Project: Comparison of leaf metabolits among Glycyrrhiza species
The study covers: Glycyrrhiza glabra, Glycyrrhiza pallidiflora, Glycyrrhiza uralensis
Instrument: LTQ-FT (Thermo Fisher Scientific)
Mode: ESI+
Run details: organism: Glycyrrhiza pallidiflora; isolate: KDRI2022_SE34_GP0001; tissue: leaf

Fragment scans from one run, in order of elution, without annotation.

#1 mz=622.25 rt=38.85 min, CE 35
above 20% of base peak: 411.06 590.23 603.49 604.44 | 5-20%: 195.30 320.42 339.30 356.95 379.21 383.16 460.38 482.27 502.94 525.22 540.93 541.84 561.39 562.39 563.42 577.41 578.53 586.08 587.33 591.36 593.53 594.27 606.86 608.30

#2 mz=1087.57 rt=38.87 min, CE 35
above 20% of base peak: 648.85 679.27 863.45 890.24 912.70 943.55 1041.53 1043.47 1069.37 | 5-20%: 457.37 569.40 579.32 609.68 713.31 731.35 749.29 814.51 828.71 839.47 847.28 861.31 895.35 901.51 935.33 973.21 1019.63 1057.36 1070.24

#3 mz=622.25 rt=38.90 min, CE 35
above 20% of base peak: 410.36 411.35 459.38 460.27 501.17 535.23 557.28 562.38 563.29 578.52 590.10 593.19 603.35 604.43 605.42 | 5-20%: 383.57 419.29 447.18 461.33 476.30 495.36 536.41 548.16 565.71 573.74 577.51 591.32 606.98

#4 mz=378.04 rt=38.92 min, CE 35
above 20% of base peak: 309.96

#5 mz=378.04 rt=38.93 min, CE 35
above 20% of base peak: 309.95

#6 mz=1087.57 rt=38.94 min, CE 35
above 20% of base peak: 679.24 862.32 1043.44 1056.92 1069.50 | 5-20%: 427.17 471.38 627.19 649.05 651.14 681.34 709.46 745.22 761.70 863.44 867.47 891.22 925.50 927.41 937.44 943.46 1001.29 1019.58 1021.50 1025.71 1041.53 1051.44 1057.63

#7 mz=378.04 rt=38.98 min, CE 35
above 20% of base peak: 309.97

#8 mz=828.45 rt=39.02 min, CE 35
above 20% of base peak: 441.32 453.26 471.18 615.29 629.21 647.12 | 5-20%: 407.14 413.24 435.31 454.31 472.22 561.39 565.44 583.24 593.30 611.22 616.37 630.29 646.46 665.04 696.27 739.36 753.21 783.43 809.29 810.29 | below 5%: 237.12 425.16

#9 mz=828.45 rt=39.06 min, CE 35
above 20% of base peak: 435.32 441.23 453.27 471.18 629.22 | 5-20%: 407.16 413.25 565.27 583.30 593.27 611.37 615.27 646.95 753.27 783.43 809.47 810.37 | below 5%: 277.27 291.26 389.33 395.26 425.26 472.31 489.10 561.32 696.62 784.44 805.04

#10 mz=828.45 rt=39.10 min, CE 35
above 20% of base peak: 435.34 453.22 454.26 471.20 472.32 615.37 629.24 630.28 753.17 809.45 810.38 | 5-20%: 407.39 413.21 436.31 441.35 442.35 553.41 558.67 561.36 611.26 616.33 647.13 648.12 696.73 739.36 783.52 784.44 804.86

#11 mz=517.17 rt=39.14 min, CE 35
above 20% of base peak: 355.15 | 5-20%: 299.16 | below 5%: 499.19

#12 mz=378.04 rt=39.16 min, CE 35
above 20% of base peak: 309.96

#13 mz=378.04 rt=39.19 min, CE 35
above 20% of base peak: 309.96

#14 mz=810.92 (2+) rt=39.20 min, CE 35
above 20% of base peak: 679.80 680.47 736.57 | 5-20%: 666.14 722.38 723.07 727.73 737.45 788.13 793.16 1065.55 1164.52 1165.55 1221.54 | below 5%: 793.99 801.74 994.53 1066.54 1222.59

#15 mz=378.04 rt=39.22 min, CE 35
above 20% of base peak: 309.96

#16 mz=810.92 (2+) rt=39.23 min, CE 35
above 20% of base peak: 680.07 736.58 | 5-20%: 666.10 722.59 737.46 788.07 793.29 1065.51 1164.54 1165.50 1221.57 | below 5%: 680.98 727.71 794.08 801.66 994.45 1066.57 1222.59

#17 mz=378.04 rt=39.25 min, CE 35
above 20% of base peak: 309.96

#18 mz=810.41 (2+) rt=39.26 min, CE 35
above 20% of base peak: 680.06 736.44 737.05 788.10 | 5-20%: 666.06 681.04 722.63 727.68 793.25 801.67 994.43 1065.51 1066.53 1164.52 1165.58 1221.58 1222.62 | below 5%: 308.22 793.99 1166.65

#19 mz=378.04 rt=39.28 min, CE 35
above 20% of base peak: 309.95

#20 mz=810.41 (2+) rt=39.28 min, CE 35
above 20% of base peak: 680.10 736.58 | 5-20%: 666.05 722.65 737.46 787.81 788.52 793.20 1065.44 1164.59 1165.59 1221.58 | below 5%: 680.94 727.79 801.67 994.49 1222.61

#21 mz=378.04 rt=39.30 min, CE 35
above 20% of base peak: 309.96

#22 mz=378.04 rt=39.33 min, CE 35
above 20% of base peak: 309.99

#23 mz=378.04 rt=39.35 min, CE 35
above 20% of base peak: 309.97

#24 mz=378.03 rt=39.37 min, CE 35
above 20% of base peak: 309.96

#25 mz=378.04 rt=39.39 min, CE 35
above 20% of base peak: 309.96

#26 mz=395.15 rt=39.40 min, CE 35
above 20% of base peak: 305.09 319.17 377.22 | 5-20%: 333.22 359.24 | below 5%: 301.23 350.95

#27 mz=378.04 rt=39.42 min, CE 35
above 20% of base peak: 309.96

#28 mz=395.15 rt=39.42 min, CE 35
above 20% of base peak: 305.21 377.24 | 5-20%: 319.22 323.01 333.20 359.18 | below 5%: 260.26 277.32 301.24 356.68 363.13

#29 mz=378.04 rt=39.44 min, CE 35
above 20% of base peak: 309.99

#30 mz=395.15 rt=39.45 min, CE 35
above 20% of base peak: 305.05 319.18 359.21 377.27 | 5-20%: 322.94 333.14 | below 5%: 227.16 306.14

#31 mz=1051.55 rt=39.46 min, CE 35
above 20% of base peak: 395.22 532.25 551.36 570.76 641.17 658.24 695.41 724.16 807.31 841.44 856.59 905.37 916.35 934.68 965.65 980.62 1005.43 1007.72 1023.92 1033.15 | 5-20%: 559.42 565.13 626.44 797.09 803.66 812.21 951.81 1010.30

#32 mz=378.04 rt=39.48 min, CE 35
above 20% of base peak: 309.98

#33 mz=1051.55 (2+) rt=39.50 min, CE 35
above 20% of base peak: 638.35 849.45 917.34 934.62 980.50 1005.12 1005.72 1007.56 1023.85 1033.16 | 5-20%: 528.83 631.25 730.42 753.72 765.95 803.45 805.70 821.57 847.47 852.62 862.79 895.56 905.33 912.17 913.97 983.94 1009.08 1036.79

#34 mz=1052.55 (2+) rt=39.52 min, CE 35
above 20% of base peak: 555.06 611.40 625.47 640.25 728.42 750.59 829.24 906.18 935.71 966.57 981.41 1006.45 1008.10 1024.56 1034.37 | 5-20%: 605.27 711.53 724.50 754.77 771.32 774.38 779.50 785.21 806.56 849.56 862.37 873.99 1005.65

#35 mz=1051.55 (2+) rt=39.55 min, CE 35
above 20% of base peak: 905.54 1033.39 | 5-20%: 504.95 526.29 601.46 605.37 650.21 709.13 727.35 743.18 767.39 789.39 819.19 839.59 849.50 851.25 867.18 871.33 875.56 889.50 965.73 980.72 981.77 991.37 1005.33 1007.46 1008.19 1023.62

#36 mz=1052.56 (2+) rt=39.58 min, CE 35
above 20% of base peak: 829.26 906.35 935.45 1008.54 1024.56 1034.44 | 5-20%: 378.25 447.55 640.24 649.38 659.71 710.50 712.77 725.37 728.22 744.19 748.28 841.28 843.16 850.71 876.41 905.28 914.94 963.34 966.71 981.44 1006.58 1007.76

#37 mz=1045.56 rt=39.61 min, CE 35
above 20% of base peak: 429.28 517.37 696.55 700.41 717.45 725.07 733.27 785.49 818.68 825.08 862.98 869.46 883.48 959.35 972.96 999.59 1001.38 1027.55 | 5-20%: 477.25 598.49 617.41 681.26 716.53 797.37 799.12 909.88 911.59 913.30

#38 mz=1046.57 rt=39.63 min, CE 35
above 20% of base peak: 528.42 658.53 715.32 757.30 760.12 785.73 796.68 823.38 878.32 883.04 888.52 903.59 910.15 911.09 917.15 921.99 932.66 973.29 986.74 988.93 1002.31 1014.93 1028.40 | 5-20%: 886.55 900.73 936.33 963.22 1010.70

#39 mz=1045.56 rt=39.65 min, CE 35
above 20% of base peak: 715.27 881.41 971.74 973.08 985.63 998.22 1027.36 | 5-20%: 443.35 449.21 561.23 591.76 619.22 651.10 664.43 681.54 703.33 727.11 733.60 734.23 748.55 771.03 847.92 868.51 909.32 912.60 983.44 987.66 1009.45

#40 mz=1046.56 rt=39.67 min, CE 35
above 20% of base peak: 631.34 672.82 745.27 818.62 850.65 883.67 905.74 929.70 933.43 973.26 986.46 988.50 989.31 990.13 1000.11 1002.38 1009.30 1028.53 | 5-20%: 437.06 470.41 511.21 514.26 723.95 733.50 948.37 957.19 984.16 1014.31

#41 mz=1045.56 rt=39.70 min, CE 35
above 20% of base peak: 737.51 860.48 865.16 883.12 945.84 985.39 999.47 1027.71 | 5-20%: 552.07 605.26 671.02 672.67 694.25 714.62 731.49 734.48 735.46 802.65 827.64 875.56 913.72 932.56 941.55 943.58 973.83 987.56 1001.77 1002.90

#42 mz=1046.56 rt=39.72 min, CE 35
above 20% of base peak: 973.43 1000.33 1001.02 1028.40 | 5-20%: 549.06 656.55 729.06 731.59 733.54 734.56 768.16 780.69 798.38 801.58 829.49 865.49 870.84 878.35 884.60 892.12 918.19 928.09 958.95 986.35 988.45 999.02 1002.21 1029.46

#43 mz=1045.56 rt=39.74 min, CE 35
above 20% of base peak: 716.29 891.85 999.49 1001.71 1027.36 | 5-20%: 455.50 507.01 626.81 633.45 663.61 698.27 719.56 734.40 735.36 797.68 819.85 831.34 865.36 882.28 931.58 973.77 981.10 987.48 1009.07 1015.14 1028.31 | below 5%: 824.53 841.98

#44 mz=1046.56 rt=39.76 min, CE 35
above 20% of base peak: 1000.41 | 5-20%: 1002.31 1028.37 | below 5%: 605.35 883.82 903.48 910.40 986.19 988.66 999.39

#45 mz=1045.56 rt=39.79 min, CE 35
above 20% of base peak: 999.44 1001.49 | 5-20%: 347.59 715.56 716.47 732.91 734.40 823.18 847.35 869.78 925.72 963.29 972.18 1027.72 | below 5%: 383.36 525.32 650.01 676.28 699.38 745.19 772.21 779.72 881.24 895.42 917.22 947.84 957.64 985.86

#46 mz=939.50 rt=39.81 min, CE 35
above 20% of base peak: 403.31 421.41 439.32 547.30 565.15 579.38 582.66 583.36 597.42 615.27 723.15 740.62 741.27 759.17 895.48 920.67 921.39 | 5-20%: 361.16 363.31 596.78 600.50 631.28 758.37 777.20 853.57 892.95 894.62 903.40

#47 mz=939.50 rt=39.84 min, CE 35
above 20% of base peak: 403.39 421.41 439.38 547.21 565.08 579.44 583.25 597.24 615.39 723.08 741.03 759.09 895.39 921.45 | 5-20%: 363.23 535.22 582.60 631.38 691.06 758.29 763.33 777.32 864.65 879.44 893.00 894.61 903.20 920.41

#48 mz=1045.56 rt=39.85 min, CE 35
above 20% of base peak: 714.71 987.46 999.46 1001.47 1027.18 | 5-20%: 677.13 715.80 716.56 734.51 735.46 817.26 827.49 869.24 882.51 883.46 917.46 943.43 985.36 1009.20 1017.07 1045.72 | below 5%: 525.22 700.49 717.20 719.29 849.55 947.67 1013.38

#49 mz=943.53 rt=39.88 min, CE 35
above 20% of base peak: 361.14 633.42 767.46 899.45 925.39 | 5-20%: 328.92 343.08 589.46 622.34 631.45 632.35 649.20 659.26 677.35 697.15 714.35 715.55 762.99 780.64 781.55 791.23 799.36 825.30 830.28 857.23 862.63 897.41 911.31

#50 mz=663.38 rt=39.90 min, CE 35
above 20% of base peak: 451.39 481.47 483.45 501.20 515.82 535.52 543.56 558.24 559.40 576.27 599.01 606.56 619.55 627.19 631.18 635.22 645.43 646.38 | 5-20%: 393.24 421.25 450.52 452.51 502.62 544.45 620.33 635.97 648.02 649.31

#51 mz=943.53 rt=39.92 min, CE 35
above 20% of base peak: 361.00 621.70 632.27 633.45 649.25 737.52 767.49 781.38 879.17 897.36 899.36 909.39 910.96 924.96 925.64 | 5-20%: 342.61 631.55 651.47 659.37 727.39 749.50 779.95 807.31 833.04 864.48 867.41 869.42 881.47
